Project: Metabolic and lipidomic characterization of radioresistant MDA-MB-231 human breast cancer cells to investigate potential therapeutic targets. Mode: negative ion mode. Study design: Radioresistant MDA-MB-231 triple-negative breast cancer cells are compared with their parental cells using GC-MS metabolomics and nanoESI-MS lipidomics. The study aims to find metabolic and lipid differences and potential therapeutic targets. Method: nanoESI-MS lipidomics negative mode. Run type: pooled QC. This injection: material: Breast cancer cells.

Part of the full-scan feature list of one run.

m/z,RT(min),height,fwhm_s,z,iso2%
535.7,0.55,4.2e3,2,-,-
581.8,0.55,3.1e3,3,-,-
551.2,0.55,2.6e3,2,-,-
599.1,0.55,2.4e3,5,-,-
600.2,0.55,2.4e3,2,-,-
785.1,0.55,5.6e3,4,-,-
761.7,0.55,5.2e3,2,-,-
748.6,0.55,5.0e3,9,-,-
835.3,0.55,3.5e3,3,-,-
597.8,0.55,3.0e3,9,-,-
745.6,0.55,2.2e3,9,-,-
595.8,0.55,4.1e3,1,-,-
757.8,0.55,3.7e3,1,-,-
511.6,0.55,2.7e3,2,-,-
621.1,0.55,2.3e3,21,-,-
641.5,0.55,2.3e3,16,-,-
607.0,0.55,5.4e3,7,-,-
612.3,0.55,5.1e3,4,-,-
576.3,0.55,2.9e3,1,-,-
762.3,0.55,2.8e3,5,-,-
1066.0,0.55,2.8e3,5,-,-
865.6,0.55,2.5e3,2,-,-
624.0,0.55,2.4e3,8,-,-
587.9,0.55,5.2e3,8,-,-
863.8,0.55,3.8e3,2,-,-
1040.2,0.55,3.1e3,9,-,-
764.4,0.55,2.4e3,5,-,-
784.0,0.56,3.7e3,21,-,-
629.9,0.56,2.3e3,4,-,-
578.1,0.56,5.8e3,13,1,-
810.0,0.56,3.3e3,15,-,-
552.4,0.56,2.7e3,4,-,-
721.6,0.56,2.9e3,7,-,-
634.0,0.56,2.6e3,15,-,-
1062.2,0.56,2.5e3,4,1,-
833.4,0.56,2.4e3,1,-,-
1068.4,0.56,2.2e3,1,-,-
614.2,0.56,3.7e3,7,-,-
596.8,0.56,3.6e3,4,-,-
591.0,0.56,3.1e3,4,-,-
